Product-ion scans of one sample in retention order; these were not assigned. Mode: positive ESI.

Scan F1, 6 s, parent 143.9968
MZ;Rel. Int.
84.960;100
122.019;38
120.024;28
102.970;18
121.966;14
97.008;11
120.981;6
102.948;5
83.930;4
125.964;4

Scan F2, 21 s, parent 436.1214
MZ;Rel. Int.
436.121;100
84.081;26
72.081;10
169.097;9
130.086;8
70.065;7

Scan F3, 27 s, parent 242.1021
MZ;Rel. Int.
242.100;100
224.091;69
84.081;32
86.096;21
101.059;20
183.114;19
124.040;17
129.103;16
152.071;14
111.044;13
70.066;12
84.045;10
196.110;7
126.055;6
81.034;6
196.095;6
55.055;5
82.066;5

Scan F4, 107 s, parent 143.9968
MZ;Rel. Int.
84.960;100
122.019;49
120.024;37
102.970;17
97.008;14
121.966;11
102.013;5

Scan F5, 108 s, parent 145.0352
MZ;Rel. Int.
122.019;100
121.966;19
84.960;18
97.008;8
118.065;5
62.929;3
102.970;3

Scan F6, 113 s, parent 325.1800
MZ;Rel. Int.
325.175;100
207.112;47
261.305;7
128.961;7
55.055;6
68.044;5
92.002;5
61.031;5
69.992;5

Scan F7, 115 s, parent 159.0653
MZ;Rel. Int.
113.964;100
117.960;97
72.937;60
57.034;45
143.074;42
159.068;41
55.935;36
131.974;33
90.948;30
60.965;20

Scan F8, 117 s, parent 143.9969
MZ;Rel. Int.
84.960;100
120.024;49
122.019;45
121.966;20
97.008;15
102.970;12
120.981;7

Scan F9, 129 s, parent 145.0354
MZ;Rel. Int.
122.019;100
121.966;39
84.960;17
97.008;7
62.929;6

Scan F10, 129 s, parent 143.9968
MZ;Rel. Int.
84.960;100
122.019;54
120.024;51
121.966;27
102.970;23
97.008;16
72.081;11

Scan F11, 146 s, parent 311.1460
MZ;Rel. Int.
311.145;100
84.081;11
70.065;9
218.840;6
275.029;6
105.091;6

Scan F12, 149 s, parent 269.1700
MZ;Rel. Int.
269.172;100
223.092;6
156.076;6
157.061;6
110.071;5
144.081;5
112.059;5
118.037;5
218.791;4
52.893;4

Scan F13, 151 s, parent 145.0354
MZ;Rel. Int.
122.019;100
121.966;45
84.960;14
103.955;7
62.929;7
97.008;6

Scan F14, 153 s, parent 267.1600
MZ;Rel. Int.
267.156;100
122.043;6
157.061;5
86.060;5
175.925;5
86.095;4

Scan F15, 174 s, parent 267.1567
MZ;Rel. Int.
267.157;100
222.112;13
249.145;10
250.108;7
134.964;6
93.070;6
104.958;5
80.993;5

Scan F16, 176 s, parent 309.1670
MZ;Rel. Int.
309.168;100
86.097;5
163.123;5
266.065;5
231.039;4
126.092;4
141.088;4
89.099;4
161.210;3
84.081;3

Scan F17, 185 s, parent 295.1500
MZ;Rel. Int.
295.150;100
274.204;8
250.221;7
104.021;7
60.966;6

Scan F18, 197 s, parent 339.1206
MZ;Rel. Int.
339.120;100
78.874;2

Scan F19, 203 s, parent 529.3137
MZ;Rel. Int.
529.315;100
86.097;11
70.065;8
337.204;7
435.792;6
464.519;6
58.943;5
111.146;5
65.965;5
73.013;5
53.988;4

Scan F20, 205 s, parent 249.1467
MZ;Rel. Int.
249.146;100
185.036;17
194.041;5
237.969;3
121.095;3

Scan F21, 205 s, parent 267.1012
MZ;Rel. Int.
267.100;100
249.091;47
225.091;41
107.049;29
221.096;26
207.081;21
249.147;5
203.144;5
64.081;4
60.088;4

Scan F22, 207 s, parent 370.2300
MZ;Rel. Int.
370.228;100
86.097;12
320.834;9
241.302;8
189.051;8
155.075;8
172.899;8
54.048;7

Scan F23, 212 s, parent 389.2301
MZ;Rel. Int.
389.232;100
312.248;5
86.096;4
72.947;4
159.890;4
125.112;4

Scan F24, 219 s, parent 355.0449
MZ;Rel. Int.
355.045;100
240.228;7
275.276;7
219.218;7
57.965;6

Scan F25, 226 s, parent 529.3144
MZ;Rel. Int.
529.315;100
86.097;16
120.081;14
70.065;11
69.880;8
108.927;7
487.672;7
84.081;7
109.854;7
214.261;6
68.947;5

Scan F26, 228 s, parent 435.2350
MZ;Rel. Int.
435.234;100
213.167;8
415.033;7

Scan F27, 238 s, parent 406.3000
MZ;Rel. Int.
406.296;100
96.044;11
86.097;6
93.070;6
353.248;5
332.086;5
81.901;4
77.987;4

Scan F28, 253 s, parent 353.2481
MZ;Rel. Int.
353.250;100
335.237;27
157.101;21
159.117;16
211.148;12
145.101;10
95.085;10
131.085;9
81.070;6
197.132;6
107.086;5
293.225;5
307.242;5
185.132;5
183.117;4
93.070;4
213.164;4
243.139;4

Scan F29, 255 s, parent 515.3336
MZ;Rel. Int.
515.337;100
124.043;10
348.154;8
295.009;8
135.155;7
482.334;7
280.260;7
54.024;5

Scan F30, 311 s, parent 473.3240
MZ;Rel. Int.
473.323;100
187.149;12
81.070;10
449.256;10
80.948;10
95.086;9
149.095;9
391.302;7
107.085;7
121.102;7
255.185;7
154.910;6
119.085;6
199.175;6
60.015;6
69.060;6

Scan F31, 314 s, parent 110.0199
MZ;Rel. Int.
87.004;100
67.055;11
96.009;10
77.999;9
86.007;3

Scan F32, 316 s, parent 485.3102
MZ;Rel. Int.
162.112;100
485.308;52
393.262;31
445.203;29
115.037;16
326.184;4
126.124;4

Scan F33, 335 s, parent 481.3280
MZ;Rel. Int.
481.333;100
184.073;43
284.847;7
347.022;6
134.993;6
79.985;5

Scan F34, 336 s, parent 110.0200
MZ;Rel. Int.
87.004;100
77.999;11
96.009;9
67.055;5

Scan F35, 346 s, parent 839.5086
MZ;Rel. Int.
429.209;100
411.198;93
409.182;11
412.203;9
738.874;6
355.016;6
427.187;6
261.293;5
254.854;5
63.036;4
65.987;4

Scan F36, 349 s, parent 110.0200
MZ;Rel. Int.
87.004;100
77.999;13
96.009;11
67.055;8
81.070;3
69.045;3
72.937;3

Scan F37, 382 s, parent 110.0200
MZ;Rel. Int.
87.004;100
77.999;11
67.055;9
96.009;9
72.937;4
86.007;3

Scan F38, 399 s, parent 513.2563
MZ;Rel. Int.
198.974;100
421.209;54
513.258;15
124.937;7
422.213;6
78.098;3

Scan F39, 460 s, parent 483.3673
MZ;Rel. Int.
483.366;100
115.037;35
478.281;4
159.875;3
99.082;3
72.985;3

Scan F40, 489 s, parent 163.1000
MZ;Rel. Int.
163.098;100
113.964;81
72.937;28
131.974;27
90.948;12
122.071;8
135.092;3
146.071;3
123.079;3
105.033;3
71.929;3

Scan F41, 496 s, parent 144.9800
MZ;Rel. Int.
121.966;100
62.929;19
103.956;13
144.982;5

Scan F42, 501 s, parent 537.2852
MZ;Rel. Int.
282.278;100
537.286;36
281.295;25
299.307;14
351.331;8
480.852;7
118.998;6
80.072;6

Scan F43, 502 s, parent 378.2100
MZ;Rel. Int.
355.192;100
337.182;93
335.167;46
356.197;10
338.184;8
90.948;5
339.002;5
333.150;5
71.893;5
163.852;4
261.011;4
84.021;4
54.969;3

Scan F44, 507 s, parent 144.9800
MZ;Rel. Int.
121.966;100
62.929;20
103.956;13
144.982;4

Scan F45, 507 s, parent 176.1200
MZ;Rel. Int.
176.118;100
135.043;13
153.937;11
135.092;9
136.087;8
70.977;5

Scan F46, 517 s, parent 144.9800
MZ;Rel. Int.
121.966;100
62.929;18
103.956;12
144.982;4

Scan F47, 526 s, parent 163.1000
MZ;Rel. Int.
163.098;100
113.964;70
72.937;25
131.974;24
122.071;9
147.092;3
90.948;3
121.076;3
136.086;3
123.079;3
140.972;2

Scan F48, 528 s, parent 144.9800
MZ;Rel. Int.
121.966;100
62.929;19
103.956;12
144.982;5

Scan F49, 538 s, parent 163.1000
MZ;Rel. Int.
163.098;100
113.964;89
131.974;33
72.937;28
122.071;11
90.948;9
121.076;4
105.033;3

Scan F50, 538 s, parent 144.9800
MZ;Rel. Int.
121.966;100
62.929;19
103.955;12
144.982;4

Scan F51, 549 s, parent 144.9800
MZ;Rel. Int.
121.966;100
62.929;19
103.956;13
144.982;4

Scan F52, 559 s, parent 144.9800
MZ;Rel. Int.
121.966;100
62.929;18
103.956;13
144.982;4

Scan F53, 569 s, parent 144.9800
MZ;Rel. Int.
121.966;100
62.929;18
103.956;13
144.983;5

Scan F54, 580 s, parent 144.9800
MZ;Rel. Int.
121.966;100
62.929;18
103.956;13
144.982;5
120.965;4

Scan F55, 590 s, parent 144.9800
MZ;Rel. Int.
121.966;100
62.929;18
103.956;12
144.982;6

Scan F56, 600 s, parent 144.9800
MZ;Rel. Int.
121.966;100
62.929;20
103.956;12
144.982;5

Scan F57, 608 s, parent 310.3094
MZ;Rel. Int.
310.308;100
246.977;35
142.955;11
264.987;11
160.966;11
244.982;6
245.982;4
140.959;3
116.968;2

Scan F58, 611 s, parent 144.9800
MZ;Rel. Int.
121.966;100
62.929;18
103.956;11
144.982;5

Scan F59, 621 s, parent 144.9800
MZ;Rel. Int.
121.966;100
62.929;17
103.955;12
144.982;4

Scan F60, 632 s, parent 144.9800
MZ;Rel. Int.
121.966;100
62.929;17
103.956;14
144.982;4

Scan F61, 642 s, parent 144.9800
MZ;Rel. Int.
121.966;100
62.929;18
103.956;11

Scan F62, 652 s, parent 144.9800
MZ;Rel. Int.
121.966;100
62.930;16
103.955;13

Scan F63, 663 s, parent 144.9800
MZ;Rel. Int.
121.966;100
62.929;20
103.956;12
144.982;6

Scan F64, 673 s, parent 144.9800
MZ;Rel. Int.
121.966;100
62.930;18
103.956;15

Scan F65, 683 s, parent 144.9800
MZ;Rel. Int.
121.966;100
62.929;18
103.956;13
144.983;3

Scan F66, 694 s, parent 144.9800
MZ;Rel. Int.
121.966;100
62.929;22
103.955;13

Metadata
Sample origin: Rattus norvegicus
Acquired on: Q Exactive
Study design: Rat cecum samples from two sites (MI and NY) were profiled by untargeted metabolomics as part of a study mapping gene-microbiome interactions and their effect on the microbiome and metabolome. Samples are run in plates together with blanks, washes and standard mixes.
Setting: site MI
Material: cecum
Extract: 50% MeOH
Method: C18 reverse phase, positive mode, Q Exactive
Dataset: CMI - SEED - Cecum Metabolomics
